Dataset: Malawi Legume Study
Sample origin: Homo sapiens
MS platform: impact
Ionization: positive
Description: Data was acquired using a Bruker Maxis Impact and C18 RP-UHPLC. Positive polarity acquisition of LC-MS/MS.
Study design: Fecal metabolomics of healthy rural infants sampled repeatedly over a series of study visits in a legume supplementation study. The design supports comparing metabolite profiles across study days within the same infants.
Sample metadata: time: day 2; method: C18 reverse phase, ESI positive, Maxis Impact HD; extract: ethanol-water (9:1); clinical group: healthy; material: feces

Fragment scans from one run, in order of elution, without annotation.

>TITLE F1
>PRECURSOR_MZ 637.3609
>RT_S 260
'147.042' '85'
'165.088' '109'
'177.087' '72'
'180.102' '465'
'206.119' '267'
'207.136' '65'
'222.113' '1000'
'223.113' '138'
'301.154' '202'
'343.171' '111'
'344.171' '212'
'345.175' '130'
'347.160' '140'
'347.199' '932'
'348.200' '188'
'358.142' '72'
'599.245' '65'
'634.805' '87'
'635.210' '82'
'635.283' '68'
'635.331' '101'
'635.383' '82'

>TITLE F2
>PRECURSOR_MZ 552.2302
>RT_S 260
'135.121' '51'
'199.150' '48'
'269.115' '60'
'395.226' '176'
'396.230' '137'
'413.235' '516'
'414.240' '161'
'431.246' '316'
'447.248' '60'
'449.255' '85'
'493.191' '226'
'494.197' '90'
'502.323' '66'
'511.203' '414'
'512.205' '86'
'513.206' '68'
'520.341' '51'
'529.124' '45'
'529.213' '1000'
'530.219' '338'
'531.220' '94'
'549.372' '62'

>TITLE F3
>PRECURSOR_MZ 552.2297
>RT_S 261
'119.088' '65'
'149.134' '56'
'166.088' '118'
'267.088' '63'
'395.225' '388'
'396.230' '91'
'413.235' '436'
'414.239' '144'
'415.237' '55'
'431.248' '365'
'432.250' '111'
'449.257' '64'
'493.192' '233'
'494.193' '97'
'502.333' '53'
'511.205' '475'
'512.206' '171'
'513.204' '54'
'529.214' '1000'
'530.218' '428'
'531.225' '73'
'549.375' '66'

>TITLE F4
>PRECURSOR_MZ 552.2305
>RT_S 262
'251.092' '49'
'269.107' '53'
'272.990' '58'
'317.148' '66'
'349.064' '42'
'395.228' '238'
'396.227' '72'
'413.236' '832'
'414.243' '126'
'415.239' '68'
'431.246' '260'
'432.248' '114'
'449.259' '78'
'493.193' '327'
'494.206' '75'
'495.224' '54'
'511.206' '431'
'512.205' '116'
'529.214' '1000'
'530.215' '154'
'531.227' '86'
'549.378' '51'

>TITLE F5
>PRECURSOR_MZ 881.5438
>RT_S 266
'145.105' '29'
'159.117' '130'
'161.135' '46'
'175.146' '31'
'195.134' '30'
'207.141' '41'
'231.193' '35'
'255.204' '46'
'337.253' '111'
'338.260' '75'
'355.263' '987'
'356.269' '218'
'357.279' '111'
'373.273' '1000'
'374.279' '289'
'375.283' '63'
'391.283' '170'
'392.287' '64'
'409.293' '648'
'410.297' '176'
'783.571' '36'
'881.542' '49'

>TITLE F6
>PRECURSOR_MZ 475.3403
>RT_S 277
'161.132' '33'
'182.086' '44'
'204.088' '29'
'214.134' '31'
'218.129' '39'
'247.062' '35'
'253.195' '30'
'254.208' '32'
'306.280' '30'
'335.263' '28'
'347.165' '34'
'357.279' '89'
'382.116' '30'
'402.389' '28'
'424.248' '34'
'431.278' '42'
'441.298' '33'
'443.255' '28'
'458.330' '37'
'472.326' '79'
'473.315' '62'
'475.337' '1000'

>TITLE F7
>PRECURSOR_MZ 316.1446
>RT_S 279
'120.082' '62'
'121.085' '49'
'124.076' '132'
'134.096' '48'
'149.060' '136'
'162.088' '55'
'166.086' '83'
'179.058' '35'
'180.102' '1000'
'181.111' '51'
'196.063' '133'
'204.032' '54'
'222.044' '156'
'223.045' '39'
'224.056' '36'
'239.080' '41'
'240.055' '241'
'241.057' '44'
'258.064' '210'
'301.159' '50'
'303.170' '313'
'304.173' '79'

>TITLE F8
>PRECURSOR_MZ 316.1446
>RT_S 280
'120.082' '31'
'124.075' '218'
'134.091' '23'
'148.075' '24'
'149.059' '155'
'162.092' '25'
'166.089' '26'
'178.060' '48'
'180.102' '1000'
'181.106' '162'
'194.048' '29'
'196.067' '66'
'204.035' '107'
'206.050' '33'
'222.044' '141'
'224.059' '77'
'240.055' '313'
'242.066' '57'
'258.065' '183'
'303.169' '242'
'304.173' '63'
'316.143' '51'

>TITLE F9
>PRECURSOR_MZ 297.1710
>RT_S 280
'110.059' '42'
'120.079' '73'
'124.076' '105'
'125.082' '198'
'126.092' '235'
'127.094' '50'
'131.074' '311'
'136.075' '80'
'140.079' '38'
'154.076' '516'
'164.071' '107'
'166.086' '1000'
'167.088' '110'
'172.087' '78'
'179.096' '92'
'180.102' '524'
'181.103' '72'
'211.119' '54'
'235.131' '232'
'271.146' '110'
'285.160' '51'
'291.171' '76'

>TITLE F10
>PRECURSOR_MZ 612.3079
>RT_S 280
'146.059' '88'
'180.102' '221'
'181.106' '32'
'188.069' '30'
'190.084' '71'
'202.084' '557'
'203.087' '52'
'281.162' '52'
'303.169' '198'
'304.174' '38'
'313.153' '1000'
'314.155' '124'
'325.152' '489'
'326.156' '47'
'347.127' '62'
'365.138' '65'
'366.150' '28'
'367.164' '43'
'468.250' '39'
'490.233' '99'
'491.237' '28'
'593.334' '27'

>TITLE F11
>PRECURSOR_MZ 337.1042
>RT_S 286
'89.996' '30'
'142.074' '29'
'153.090' '37'
'180.101' '388'
'181.106' '65'
'188.063' '31'
'212.103' '32'
'222.043' '46'
'236.066' '37'
'240.062' '77'
'258.065' '51'
'260.175' '27'
'262.123' '29'
'274.102' '39'
'303.075' '26'
'303.173' '151'
'306.170' '31'
'316.149' '62'
'321.256' '29'
'329.116' '29'
'335.395' '33'
'337.106' '1000'

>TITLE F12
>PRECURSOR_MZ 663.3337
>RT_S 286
'122.066' '100'
'144.084' '86'
'180.102' '1000'
'236.096' '106'
'252.130' '300'
'303.170' '417'
'343.170' '120'
'346.341' '117'
'350.188' '89'
'373.177' '246'
'374.185' '180'
'375.189' '191'
'415.187' '377'
'450.219' '109'
'454.070' '89'
'522.504' '97'
'523.544' '97'
'524.389' '100'
'540.274' '197'
'542.274' '183'
'661.323' '209'
'661.404' '100'

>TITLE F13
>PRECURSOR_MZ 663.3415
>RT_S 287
'146.001' '120'
'180.102' '1000'
'252.128' '703'
'285.152' '123'
'303.169' '657'
'313.241' '107'
'337.105' '137'
'344.163' '183'
'366.990' '117'
'367.314' '103'
'373.177' '350'
'374.167' '137'
'375.189' '287'
'376.197' '113'
'383.328' '103'
'415.186' '407'
'441.036' '103'
'470.046' '107'
'540.278' '290'
'656.354' '127'
'661.304' '150'
'663.351' '160'

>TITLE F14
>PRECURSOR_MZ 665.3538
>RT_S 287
'180.101' '756'
'181.109' '156'
'252.072' '110'
'252.124' '708'
'253.125' '147'
'299.266' '102'
'303.169' '1000'
'304.170' '176'
'363.178' '125'
'373.174' '408'
'374.184' '113'
'375.195' '686'
'376.194' '221'
'415.181' '377'
'416.190' '145'
'540.270' '258'
'541.281' '142'
'543.346' '153'
'614.257' '127'
'662.363' '113'
'663.333' '258'
'665.361' '360'

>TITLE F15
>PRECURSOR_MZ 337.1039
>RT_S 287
'115.055' '20'
'120.011' '20'
'121.092' '24'
'124.079' '25'
'126.031' '22'
'136.117' '18'
'151.117' '32'
'180.102' '113'
'225.136' '20'
'240.057' '50'
'248.112' '21'
'269.900' '30'
'274.127' '24'
'277.138' '21'
'299.015' '18'
'303.111' '17'
'303.165' '33'
'303.193' '29'
'304.172' '27'
'316.147' '52'
'335.218' '37'
'337.104' '1000'

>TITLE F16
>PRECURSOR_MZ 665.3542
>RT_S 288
'180.102' '1000'
'252.123' '696'
'253.121' '262'
'303.168' '935'
'304.168' '147'
'343.169' '272'
'355.166' '144'
'373.172' '285'
'375.191' '921'
'376.195' '288'
'415.183' '327'
'416.192' '272'
'417.115' '113'
'439.362' '154'
'458.374' '120'
'522.513' '113'
'538.270' '141'
'540.219' '131'
'540.270' '490'
'622.031' '301'
'623.035' '115'
'665.355' '435'

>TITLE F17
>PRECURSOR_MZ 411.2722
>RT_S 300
'126.025' '13'
'147.101' '12'
'161.110' '15'
'163.112' '13'
'207.178' '14'
'239.072' '13'
'251.116' '18'
'252.039' '15'
'252.140' '14'
'252.191' '17'
'271.229' '30'
'291.163' '13'
'297.252' '17'
'341.173' '17'
'346.287' '14'
'349.271' '26'
'368.750' '15'
'382.003' '13'
'390.228' '15'
'394.930' '13'
'397.952' '15'
'411.273' '1000'

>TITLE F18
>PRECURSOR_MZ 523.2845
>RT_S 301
'85.027' '76'
'123.087' '55'
'144.093' '53'
'166.083' '68'
'169.108' '59'
'235.136' '66'
'275.203' '77'
'276.197' '84'
'335.187' '55'
'336.199' '59'
'362.136' '57'
'380.189' '157'
'399.289' '69'
'421.229' '57'
'423.359' '111'
'443.347' '59'
'464.214' '1000'
'465.214' '251'
'466.210' '118'
'521.275' '78'
'521.309' '123'
'523.286' '810'

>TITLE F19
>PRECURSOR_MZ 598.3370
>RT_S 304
'101.061' '48'
'117.089' '58'
'145.053' '51'
'162.054' '528'
'180.102' '72'
'190.050' '217'
'191.051' '57'
'208.061' '1000'
'209.034' '56'
'209.063' '114'
'210.065' '68'
'224.049' '44'
'233.149' '44'
'303.175' '51'
'337.252' '42'
'341.304' '48'
'342.313' '40'
'343.107' '48'
'355.266' '251'
'356.269' '105'
'578.229' '40'
'580.331' '44'

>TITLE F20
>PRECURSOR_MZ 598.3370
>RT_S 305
'118.064' '50'
'159.115' '55'
'162.053' '327'
'163.059' '61'
'180.014' '42'
'190.050' '143'
'191.043' '40'
'208.060' '1000'
'209.057' '49'
'224.054' '55'
'227.133' '40'
'303.178' '51'
'320.251' '42'
'355.236' '43'
'355.266' '313'
'376.018' '40'
'472.225' '61'
'537.333' '40'
'538.303' '45'
'554.674' '43'
'580.318' '54'
'594.501' '45'

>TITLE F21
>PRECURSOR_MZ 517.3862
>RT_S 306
'133.100' '48'
'135.115' '45'
'140.067' '55'
'141.016' '43'
'167.112' '61'
'187.150' '47'
'205.195' '56'
'214.010' '76'
'281.162' '55'
'287.178' '43'
'288.198' '52'
'297.218' '47'
'299.236' '53'
'328.044' '48'
'407.055' '45'
'463.226' '52'
'490.017' '48'
'497.353' '45'
'514.309' '66'
'515.357' '367'
'515.772' '52'
'517.388' '1000'

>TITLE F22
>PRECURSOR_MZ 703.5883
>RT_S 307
'124.076' '32'
'124.998' '119'
'142.942' '32'
'151.075' '33'
'184.073' '1000'
'185.077' '56'
'208.065' '32'
'216.150' '33'
'220.031' '30'
'283.155' '32'
'333.180' '30'
'343.162' '30'
'344.202' '31'
'391.701' '34'
'402.300' '39'
'437.112' '31'
'511.234' '29'
'547.738' '43'
'563.509' '28'
'566.537' '37'
'580.272' '28'
'644.004' '85'

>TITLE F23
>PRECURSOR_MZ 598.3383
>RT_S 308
'162.056' '399'
'163.055' '41'
'172.121' '32'
'190.047' '82'
'191.047' '53'
'208.060' '1000'
'209.069' '92'
'255.115' '36'
'259.162' '39'
'299.140' '43'
'303.169' '49'
'304.172' '48'
'355.229' '50'
'355.265' '276'
'356.268' '100'
'395.116' '31'
'428.718' '31'
'441.125' '36'
'484.126' '31'
'563.317' '34'
'580.316' '66'
'598.341' '48'

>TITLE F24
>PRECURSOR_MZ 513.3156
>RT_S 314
'86.092' '105'
'107.130' '105'
'122.082' '117'
'142.028' '202'
'151.075' '422'
'177.142' '105'
'231.036' '108'
'316.118' '126'
'318.179' '114'
'369.344' '199'
'374.233' '208'
'388.291' '102'
'415.287' '114'
'431.258' '108'
'433.241' '105'
'478.300' '142'
'494.290' '114'
'510.357' '130'
'510.392' '145'
'511.271' '166'
'511.317' '292'
'513.323' '1000'

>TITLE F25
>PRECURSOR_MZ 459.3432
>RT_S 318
'81.070' '83'
'95.084' '74'
'109.102' '70'
'123.118' '123'
'127.110' '74'
'157.100' '88'
'161.134' '87'
'163.115' '70'
'165.090' '83'
'179.068' '101'
'185.136' '144'
'186.139' '90'
'201.167' '87'
'303.173' '76'
'313.256' '85'
'421.340' '90'
'439.362' '138'
'440.353' '79'
'457.297' '70'
'457.339' '83'
'457.379' '83'
'459.345' '1000'

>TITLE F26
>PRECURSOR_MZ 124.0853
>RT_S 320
'84.959' '38'
'96.053' '44'
'124.086' '1000'

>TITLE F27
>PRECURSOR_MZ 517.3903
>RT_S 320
'80.947' '94'
'95.084' '82'
'162.020' '88'
'164.006' '94'
'203.096' '94'
'206.077' '79'
'213.168' '112'
'227.061' '79'
'264.264' '136'
'293.317' '91'
'362.106' '79'
'375.165' '79'
'439.741' '106'
'451.266' '88'
'457.235' '88'
'457.307' '139'
'473.015' '103'
'514.233' '79'
'514.308' '100'
'515.341' '336'
'515.374' '330'
'517.383' '1000'

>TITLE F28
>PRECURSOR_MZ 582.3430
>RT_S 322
'137.068' '80'
'146.060' '621'
'147.061' '71'
'149.138' '75'
'159.057' '68'
'162.055' '170'
'174.052' '361'
'175.057' '69'
'185.137' '88'
'192.066' '1000'
'193.069' '66'
'224.057' '126'
'225.159' '104'
'227.180' '84'
'291.191' '68'
'300.135' '66'
'355.262' '234'
'357.272' '66'
'383.327' '68'
'521.316' '69'
'522.326' '77'
'546.324' '80'

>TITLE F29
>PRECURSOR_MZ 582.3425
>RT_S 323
'146.060' '414'
'162.057' '110'
'174.055' '114'
'181.086' '50'
'192.028' '48'
'192.066' '1000'
'193.002' '53'
'193.070' '63'
'224.059' '76'
'325.177' '48'
'355.204' '54'
'355.260' '485'
'356.269' '120'
'357.298' '77'
'375.212' '67'
'394.040' '68'
'418.217' '48'
'419.213' '48'
'521.312' '54'
'558.022' '56'
'565.366' '50'
'582.344' '67'

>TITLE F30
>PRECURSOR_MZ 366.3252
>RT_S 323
'93.072' '736'
'107.085' '1000'
'109.103' '905'
'123.115' '623'
'125.132' '604'
'147.115' '830'
'151.150' '642'
'157.099' '717'
'167.071' '528'
'169.103' '509'
'181.122' '528'
'184.101' '528'
'206.902' '566'
'239.176' '585'
'253.190' '849'
'271.241' '661'
'281.222' '887'
'282.236' '585'
'299.946' '528'
'310.281' '528'
'321.208' '585'
'349.003' '566'

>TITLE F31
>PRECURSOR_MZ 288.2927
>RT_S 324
'76.020' '28'
'83.085' '23'
'86.098' '32'
'95.085' '130'
'97.066' '55'
'111.114' '36'
'115.075' '23'
'175.020' '24'
'218.046' '37'
'223.176' '24'
'224.232' '22'
'228.981' '39'
'238.163' '25'
'240.272' '146'
'252.273' '62'
'269.181' '24'
'270.279' '593'
'271.286' '109'
'272.279' '23'
'273.061' '30'
'286.273' '113'
'288.290' '1000'

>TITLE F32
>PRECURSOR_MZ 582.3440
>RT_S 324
'128.044' '48'
'142.935' '44'
'146.058' '717'
'147.065' '83'
'165.091' '77'
'173.097' '50'
'174.059' '237'
'175.060' '51'
'192.066' '1000'
'193.070' '143'
'213.169' '61'
'227.143' '52'
'227.187' '70'
'325.164' '55'
'355.193' '72'
'355.263' '567'
'356.263' '100'
'357.264' '56'
'398.392' '61'
'452.215' '47'
'546.310' '58'
'564.322' '56'

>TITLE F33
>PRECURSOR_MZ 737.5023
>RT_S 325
'102.069' '22'
'124.080' '19'
'133.065' '22'
'184.077' '37'
'221.101' '21'
'277.125' '18'
'278.153' '19'
'282.279' '20'
'300.288' '18'
'327.168' '21'
'355.268' '22'
'375.088' '19'
'385.169' '19'
'421.270' '30'
'422.302' '20'
'455.298' '19'
'622.024' '21'
'686.688' '18'
'734.565' '37'
'735.470' '20'
'735.561' '29'
'737.504' '1000'

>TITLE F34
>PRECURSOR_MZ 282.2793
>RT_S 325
'100.954' '79'
'107.092' '92'
'115.113' '52'
'116.071' '55'
'125.092' '55'
'145.061' '65'
'147.008' '67'
'173.139' '62'
'196.125' '55'
'199.143' '55'
'208.000' '72'
'209.088' '69'
'218.024' '55'
'235.083' '65'
'236.002' '74'
'241.123' '55'
'252.244' '82'
'252.271' '122'
'264.049' '60'
'272.152' '57'
'280.269' '67'
'282.282' '1000'

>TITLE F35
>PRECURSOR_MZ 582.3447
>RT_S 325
'120.879' '79'
'146.061' '346'
'174.057' '221'
'189.101' '71'
'192.063' '1000'
'193.071' '93'
'198.061' '74'
'210.981' '128'
'215.176' '71'
'217.173' '71'
'246.165' '71'
'297.123' '69'
'308.937' '74'
'355.264' '356'
'395.355' '108'
'423.354' '69'
'481.180' '74'
'485.739' '71'
'505.409' '71'
'505.927' '76'
'550.247' '74'
'553.706' '76'

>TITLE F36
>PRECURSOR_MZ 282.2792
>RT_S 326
'79.050' '74'
'81.067' '71'
'86.062' '60'
'97.100' '82'
'107.082' '60'
'111.080' '90'
'115.076' '58'
'136.931' '74'
'151.043' '71'
'167.104' '58'
'173.013' '60'
'190.076' '58'
'247.125' '107'
'252.268' '66'
'253.267' '68'
'262.250' '63'
'263.247' '63'
'264.266' '118'
'264.937' '126'
'265.215' '79'
'270.156' '79'
'282.275' '1000'

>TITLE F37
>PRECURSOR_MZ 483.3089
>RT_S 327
'87.026' '31'
'148.057' '31'
'162.108' '29'
'165.057' '31'
'189.042' '41'
'204.153' '41'
'220.063' '30'
'232.149' '34'
'240.230' '36'
'243.209' '35'
'275.207' '32'
'299.252' '41'
'302.341' '30'
'333.237' '165'
'334.241' '49'
'337.102' '86'
'359.169' '36'
'365.127' '34'
'382.019' '60'
'480.362' '31'
'481.269' '38'
'483.308' '1000'

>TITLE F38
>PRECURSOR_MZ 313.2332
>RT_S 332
'85.026' '76'
'95.081' '78'
'105.031' '65'
'147.122' '104'
'149.059' '634'
'163.146' '63'
'181.127' '65'
'187.115' '68'
'193.195' '81'
'243.088' '78'
'266.847' '78'
'269.204' '78'
'270.282' '50'
'277.218' '55'
'277.980' '52'
'282.139' '60'
'293.215' '81'
'297.257' '65'
'298.205' '84'
'306.152' '57'
'308.853' '57'
'313.237' '1000'

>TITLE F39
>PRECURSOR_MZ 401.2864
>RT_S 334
'107.083' '75'
'132.014' '104'
'133.972' '169'
'137.054' '84'
'145.055' '101'
'148.026' '114'
'175.149' '78'
'230.078' '94'
'271.934' '94'
'300.027' '88'
'320.106' '78'
'339.683' '75'
'342.294' '75'
'365.367' '91'
'370.011' '88'
'370.065' '127'
'383.335' '97'
'390.758' '97'
'394.849' '97'
'399.310' '146'
'399.333' '123'
'401.291' '1000'

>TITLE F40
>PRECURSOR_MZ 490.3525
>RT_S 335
'85.029' '89'
'95.081' '71'
'133.084' '80'
'169.009' '80'
'175.140' '74'
'207.165' '68'
'239.078' '71'
'272.021' '80'
'274.233' '105'
'296.035' '96'
'320.173' '74'
'379.148' '71'
'379.705' '71'
'382.689' '74'
'410.142' '74'
'420.329' '108'
'426.776' '123'
'434.276' '80'
'453.343' '105'
'487.338' '120'
'488.335' '89'
'490.349' '1000'

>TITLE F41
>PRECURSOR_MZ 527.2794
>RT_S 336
'111.118' '118'
'142.937' '1000'
'155.010' '95'
'165.088' '144'
'208.064' '98'
'216.183' '102'
'242.029' '108'
'260.054' '154'
'339.294' '118'
'341.306' '334'
'354.298' '144'
'415.260' '118'
'423.141' '98'
'426.226' '216'
'432.233' '105'
'446.126' '105'
'454.196' '108'
'457.311' '98'
'479.238' '125'
'510.217' '161'
'514.035' '102'
'524.367' '102'

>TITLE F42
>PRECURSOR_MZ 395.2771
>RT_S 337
'81.069' '50'
'85.027' '145'
'86.095' '53'
'97.102' '50'
'133.087' '70'
'159.080' '38'
'189.168' '44'
'195.125' '48'
'222.051' '44'
'240.087' '45'
'243.088' '37'
'251.991' '45'
'276.183' '38'
'298.850' '45'
'301.922' '57'
'329.202' '56'
'334.218' '37'
'337.112' '42'
'343.226' '42'
'366.651' '42'
'379.293' '69'
'395.279' '1000'

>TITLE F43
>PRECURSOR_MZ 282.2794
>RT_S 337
'83.077' '43'
'95.086' '68'
'109.102' '48'
'110.105' '46'
'111.119' '60'
'123.105' '77'
'126.975' '54'
'136.930' '58'
'149.132' '48'
'151.149' '54'
'157.029' '48'
'162.023' '52'
'190.958' '54'
'209.883' '52'
'223.052' '50'
'223.083' '104'
'228.978' '43'
'248.870' '56'
'252.263' '81'
'264.267' '72'
'274.151' '66'
'282.281' '1000'

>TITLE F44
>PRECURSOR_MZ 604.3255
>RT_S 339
'107.046' '94'
'121.099' '85'
'136.921' '135'
'154.934' '103'
'161.076' '85'
'161.139' '82'
'175.048' '85'
'217.167' '82'
'230.041' '1000'
'231.048' '117'
'317.062' '214'
'342.305' '97'
'357.146' '91'
'450.347' '82'
'461.288' '97'
'490.101' '103'
'539.241' '88'
'539.277' '94'
'557.284' '191'
'567.291' '85'
'601.299' '106'
'604.325' '909'

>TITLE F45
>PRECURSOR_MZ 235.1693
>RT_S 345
'161.134' '76'
'180.107' '116'
'181.107' '82'
'189.103' '74'
'192.020' '76'
'202.005' '100'
'215.131' '58'
'223.151' '95'
'230.098' '55'
'235.171' '1000'

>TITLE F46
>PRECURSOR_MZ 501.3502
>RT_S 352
'98.030' '178'
'106.048' '178'
'140.075' '219'
'159.021' '178'
'161.003' '233'
'162.944' '240'
'166.087' '185'
'202.024' '240'
'235.075' '178'
'247.164' '192'
'249.254' '274'
'254.977' '185'
'255.028' '199'
'266.277' '178'
'313.270' '178'
'326.269' '171'
'351.954' '178'
'361.248' '171'
'465.263' '205'
'498.373' '315'
'499.278' '534'
'499.378' '1000'

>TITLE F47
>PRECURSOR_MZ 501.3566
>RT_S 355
'83.088' '28'
'88.028' '40'
'121.103' '32'
'147.077' '27'
'164.010' '29'
'221.085' '28'
'275.194' '27'
'313.284' '36'
'370.138' '33'
'470.507' '29'
'478.019' '30'
'481.378' '31'
'493.956' '39'
'498.260' '70'
'498.329' '55'
'498.361' '46'
'499.250' '43'
'499.299' '44'
'499.376' '112'
'499.453' '39'
'499.482' '31'
'501.356' '1000'

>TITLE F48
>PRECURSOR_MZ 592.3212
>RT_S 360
'124.075' '47'
'180.102' '389'
'181.106' '43'
'211.121' '21'
'214.148' '21'
'226.110' '21'
'227.118' '22'
'242.144' '26'
'273.161' '71'
'299.140' '262'
'300.143' '92'
'301.099' '20'
'301.155' '1000'
'302.158' '230'
'303.171' '316'
'304.172' '70'
'343.163' '51'
'464.219' '37'
'466.234' '93'
'467.240' '37'
'589.309' '29'
'592.319' '46'

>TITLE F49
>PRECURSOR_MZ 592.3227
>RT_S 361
'124.076' '39'
'180.102' '338'
'181.104' '35'
'213.139' '19'
'242.142' '23'
'273.161' '65'
'287.138' '21'
'299.139' '241'
'300.144' '60'
'301.155' '1000'
'302.124' '18'
'302.158' '187'
'303.169' '330'
'304.174' '69'
'343.168' '55'
'406.218' '16'
'464.216' '21'
'466.234' '92'
'467.238' '33'
'589.305' '44'
'590.305' '21'
'592.322' '76'

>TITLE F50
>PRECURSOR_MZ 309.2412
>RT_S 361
'121.103' '51'
'123.116' '81'
'125.130' '76'
'129.070' '78'
'133.058' '88'
'137.100' '174'
'150.088' '56'
'156.078' '51'
'157.121' '115'
'158.104' '54'
'175.036' '76'
'203.074' '59'
'217.202' '64'
'219.139' '46'
'219.216' '54'
'253.117' '49'
'269.251' '103'
'282.288' '51'
'285.048' '59'
'290.163' '51'
'305.089' '46'
'309.239' '1000'

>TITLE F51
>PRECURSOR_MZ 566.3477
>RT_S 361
'135.116' '67'
'146.060' '390'
'147.057' '47'
'149.126' '37'
'161.130' '51'
'174.054' '227'
'177.166' '35'
'183.102' '49'
'192.064' '1000'
'193.072' '66'
'195.143' '58'
'203.092' '36'
'212.111' '35'
'240.022' '39'
'247.166' '57'
'275.205' '58'
'357.276' '167'
'358.278' '64'
'359.289' '62'
'504.331' '35'
'563.376' '89'
'564.273' '50'

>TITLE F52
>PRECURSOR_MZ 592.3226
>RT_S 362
'124.076' '26'
'180.102' '310'
'181.105' '38'
'214.146' '14'
'242.143' '17'
'259.146' '20'
'271.149' '15'
'273.161' '40'
'274.165' '14'
'299.139' '195'
'300.143' '45'
'301.155' '1000'
'302.159' '167'
'303.170' '468'
'304.171' '86'
'343.166' '46'
'464.217' '20'
'466.236' '86'
'467.236' '34'
'589.304' '38'
'590.304' '25'
'592.325' '83'

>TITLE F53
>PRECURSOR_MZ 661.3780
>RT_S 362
'202.118' '22'
'224.238' '21'
'239.113' '21'
'258.143' '25'
'299.260' '73'
'301.162' '26'
'316.999' '30'
'343.166' '34'
'392.065' '23'
'393.168' '37'
'405.138' '24'
'499.343' '29'
'505.232' '22'
'522.536' '77'
'523.482' '29'
'523.529' '38'
'558.159' '23'
'586.623' '26'
'611.282' '29'
'643.461' '26'
'659.468' '26'
'661.377' '1000'

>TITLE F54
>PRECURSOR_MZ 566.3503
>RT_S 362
'95.085' '61'
'140.069' '118'
'146.060' '794'
'160.952' '59'
'174.057' '151'
'191.102' '65'
'192.066' '1000'
'193.068' '186'
'194.079' '57'
'228.067' '56'
'250.129' '70'
'305.194' '57'
'335.175' '70'
'357.198' '54'
'357.280' '136'
'358.285' '109'
'379.171' '54'
'408.209' '56'
'427.792' '50'
'525.374' '52'
'545.286' '65'
'563.361' '61'

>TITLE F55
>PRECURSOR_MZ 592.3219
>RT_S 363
'124.074' '22'
'180.102' '273'
'181.105' '31'
'214.151' '12'
'242.141' '17'
'259.146' '12'
'273.160' '49'
'287.146' '12'
'299.140' '173'
'300.144' '37'
'301.091' '11'
'301.155' '1000'
'302.157' '168'
'303.170' '452'
'304.172' '66'
'343.166' '40'
'464.215' '16'
'466.235' '96'
'467.242' '26'
'589.305' '36'
'590.309' '17'
'592.320' '89'

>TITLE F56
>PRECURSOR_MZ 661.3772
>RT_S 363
'122.063' '34'
'203.088' '56'
'204.996' '52'
'229.155' '107'
'232.079' '32'
'285.236' '30'
'299.246' '43'
'313.279' '32'
'337.228' '46'
'343.229' '34'
'363.089' '43'
'364.264' '35'
'373.227' '30'
'509.315' '39'
'516.332' '42'
'522.455' '47'
'522.518' '236'
'523.471' '52'
'542.159' '40'
'597.264' '46'
'612.098' '32'
'661.384' '1000'

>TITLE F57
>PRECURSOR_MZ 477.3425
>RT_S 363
'107.085' '221'
'121.106' '196'
'123.116' '215'
'139.111' '196'
'157.977' '184'
'165.092' '705'
'167.095' '184'
'177.059' '227'
'195.007' '454'
'217.114' '178'
'261.101' '178'
'313.271' '669'
'314.265' '276'
'339.284' '994'
'346.224' '221'
'415.225' '264'
'433.229' '1000'
'435.242' '436'
'441.334' '386'
'458.286' '215'
'474.345' '331'
'475.276' '196'

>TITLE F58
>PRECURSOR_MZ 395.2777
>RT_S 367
'83.061' '40'
'85.029' '78'
'86.095' '30'
'88.039' '43'
'89.056' '28'
'141.080' '33'
'151.053' '34'
'156.081' '33'
'165.077' '29'
'166.054' '34'
'170.912' '34'
'182.082' '38'
'239.125' '29'
'258.119' '30'
'259.046' '36'
'288.177' '45'
'333.156' '33'
'345.150' '34'
'371.180' '31'
'378.260' '38'
'382.271' '30'
'395.280' '1000'

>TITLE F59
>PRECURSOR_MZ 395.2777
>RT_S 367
'85.028' '59'
'107.085' '29'
'132.092' '27'
'141.054' '21'
'147.122' '23'
'151.048' '21'
'165.022' '21'
'173.129' '28'
'179.183' '20'
'182.068' '29'
'227.174' '21'
'240.095' '20'
'254.030' '21'
'254.149' '41'
'277.184' '21'
'283.138' '25'
'331.206' '26'
'352.698' '29'
'368.216' '30'
'393.238' '24'
'393.317' '46'
'395.278' '1000'

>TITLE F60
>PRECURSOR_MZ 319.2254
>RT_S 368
'98.069' '74'
'111.113' '49'
'117.083' '70'
'127.042' '51'
'130.071' '72'
'149.013' '63'
'172.038' '56'
'184.075' '63'
'193.128' '53'
'198.969' '86'
'226.870' '49'
'228.127' '77'
'238.106' '51'
'239.092' '72'
'254.994' '70'
'275.154' '60'
'276.130' '121'
'282.340' '60'
'293.044' '65'
'293.162' '63'
'299.314' '172'
'319.225' '1000'

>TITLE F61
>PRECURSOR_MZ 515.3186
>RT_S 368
'95.048' '38'
'104.107' '424'
'140.065' '72'
'146.973' '59'
'164.921' '43'
'184.076' '86'
'216.981' '42'
'313.272' '150'
'315.275' '39'
'335.253' '39'
'421.351' '43'
'447.831' '42'
'459.250' '749'
'460.258' '67'
'465.342' '45'
'471.344' '39'
'478.289' '57'
'480.231' '48'
'501.255' '41'
'513.347' '41'
'513.390' '69'
'515.320' '1000'

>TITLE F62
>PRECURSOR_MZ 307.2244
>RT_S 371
'97.987' '42'
'98.101' '40'
'135.115' '28'
'151.101' '31'
'204.064' '42'
'206.054' '40'
'206.999' '33'
'223.001' '38'
'224.092' '29'
'232.293' '61'
'236.273' '64'
'248.015' '33'
'252.103' '28'
'266.141' '36'
'275.152' '42'
'277.155' '100'
'285.035' '54'
'286.074' '45'
'298.188' '54'
'307.227' '1000'

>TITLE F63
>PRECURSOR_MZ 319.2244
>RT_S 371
'101.063' '54'
'116.003' '60'
'131.086' '60'
'200.054' '69'
'216.981' '47'
'229.106' '41'
'229.157' '37'
'232.124' '62'
'236.105' '39'
'238.128' '75'
'239.109' '49'
'247.209' '41'
'249.122' '69'
'264.170' '34'
'279.088' '49'
'295.736' '45'
'296.676' '47'
'299.309' '92'
'303.041' '45'
'317.215' '71'
'317.327' '37'
'319.221' '1000'
